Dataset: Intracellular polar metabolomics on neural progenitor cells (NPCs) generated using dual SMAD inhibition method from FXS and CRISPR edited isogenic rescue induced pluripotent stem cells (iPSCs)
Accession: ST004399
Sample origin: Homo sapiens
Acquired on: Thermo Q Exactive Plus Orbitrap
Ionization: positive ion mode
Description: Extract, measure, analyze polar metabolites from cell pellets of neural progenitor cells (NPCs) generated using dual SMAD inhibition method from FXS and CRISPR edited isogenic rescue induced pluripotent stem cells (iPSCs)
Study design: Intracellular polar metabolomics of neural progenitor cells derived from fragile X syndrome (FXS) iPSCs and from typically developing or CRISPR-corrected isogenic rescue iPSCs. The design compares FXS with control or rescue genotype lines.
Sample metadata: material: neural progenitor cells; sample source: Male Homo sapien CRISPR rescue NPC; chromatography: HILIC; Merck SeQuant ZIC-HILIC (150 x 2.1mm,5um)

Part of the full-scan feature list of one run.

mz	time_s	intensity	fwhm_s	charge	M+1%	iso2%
343.053	617	2.4e5	11	-	-	-
136.039	617	1.2e5	10	-	-	-
824.262	617	7.7e4	14	-	-	-
366.149	617	6.9e4	14	-	-	-
309.075	617	5.7e4	10	-	-	-
119.035	617	5.1e4	16	-	-	-
198.001	617	4.5e4	7	-	-	-
142.123	617	4.4e4	20	-	-	-
136.057	618	1.1e5	20	-	-	-
232.083	618	1.0e5	36	-	-	-
391.182	618	7.6e4	13	-	-	-
169.133	618	6.4e4	29	-	-	-
202.107	618	6.1e4	138	-	-	-
180.044	618	5.2e4	10	-	-	-
404.025	619	1.1e5	11	-	-	-
220.133	619	6.3e4	17	-	-	-
142.050	619	6.3e4	29	-	-	-
227.102	619	6.1e4	27	-	-	-
182.092	619	5.2e4	19	-	-	-
158.165	619	5.1e4	23	-	-	-
176.118	621	4.2e5	30	-	-	-
175.144	621	3.6e5	16	-	-	-
712.077	621	1.9e5	4	-	-	-
509.154	621	1.5e5	10	-	-	-
681.067	621	1.1e5	19	-	-	-
73.077	621	9.7e4	69	-	-	-
681.354	621	8.4e4	17	-	-	-
130.123	621	8.3e4	37	-	-	-
405.170	621	6.5e4	11	-	-	-
210.124	621	5.8e4	124	-	-	-
712.006	622	1.5e5	10	-	-	-
681.211	622	1.2e5	14	-	-	-
310.086	622	6.8e4	90	-	-	-
164.008	624	5.3e4	24	-	-	-
336.140	625	5.1e5	11	1	12	-
291.082	625	3.8e5	10	-	-	-
134.045	625	2.7e5	11	-	-	-
746.098	625	1.3e5	14	-	-	-
118.082	625	1.1e5	56	-	-	-
136.056	625	1.1e5	29	-	-	-
290.145	625	9.3e4	14	-	-	-
212.084	625	7.3e4	29	-	-	-
204.123	625	6.9e4	19	-	-	-
134.118	627	1.3e5	22	-	-	-
183.132	627	8.4e4	43	-	-	-
316.894	627	6.8e4	32	-	-	-
210.112	627	5.5e4	123	-	-	-
192.149	627	5.5e4	12	-	-	-
87.056	627	5.0e4	23	-	-	-
395.086	628	3.9e5	12	1	15	-
167.118	628	2.2e5	45	-	-	-
484.276	628	1.1e5	14	-	-	-
142.106	628	5.8e4	108	-	-	-
438.117	629	4.8e5	13	1	23	-
163.086	629	1.5e5	34	-	-	-
410.122	629	7.1e4	7	-	-	-
138.091	629	5.5e4	13	-	-	-
183.113	631	3.9e5	85	-	-	-
196.116	631	6.0e4	33	-	-	-
178.133	632	1.9e5	78	-	-	-
340.080	632	1.2e5	10	-	-	-
166.134	632	1.2e5	49	-	-	-
347.054	632	7.8e4	10	-	-	-
220.003	632	5.8e4	10	-	-	-
156.138	632	5.7e4	17	-	-	-
187.144	632	5.1e4	24	-	-	-
137.107	632	5.0e4	17	-	-	-
993.503	634	2.1e5	22	-	-	-
78.881	634	1.3e5	12	-	-	-
141.121	634	5.7e4	24	-	-	-
150.055	634	5.2e4	13	-	-	-
163.123	634	4.0e4	12	-	-	-
621.568	635	5.7e5	20	-	-	-
238.038	635	3.9e5	12	-	-	-
994.104	635	1.9e5	16	-	-	-
621.943	635	1.4e5	16	-	-	-
142.948	635	6.6e4	24	-	-	-
257.113	635	5.2e4	29	-	-	-
621.443	637	5.9e5	22	-	-	-
621.192	637	5.6e5	23	-	-	-
140.107	637	3.9e4	7	-	-	-
710.506	638	7.5e5	19	-	-	-
993.704	638	2.5e5	16	-	-	-
621.067	638	2.4e5	19	-	-	-
78.865	638	1.1e5	20	-	-	-
149.107	638	8.3e4	39	-	-	-
212.105	638	6.7e4	22	-	-	-
180.113	638	6.6e4	127	-	-	-
78.929	638	5.8e4	14	-	-	-
89.108	638	5.8e4	14	-	-	-
91.991	638	5.2e4	14	-	-	-
78.849	638	4.3e4	12	-	-	-
221.092	638	4.0e4	19	-	-	-
827.753	640	4.4e5	19	-	-	-
828.756	640	3.8e5	13	-	-	-
621.818	640	2.6e5	13	-	-	-
993.303	640	2.0e5	14	1	38	-
78.881	640	1.4e5	13	-	-	-
78.897	640	1.2e5	22	-	-	-
78.913	640	1.1e5	19	-	-	-
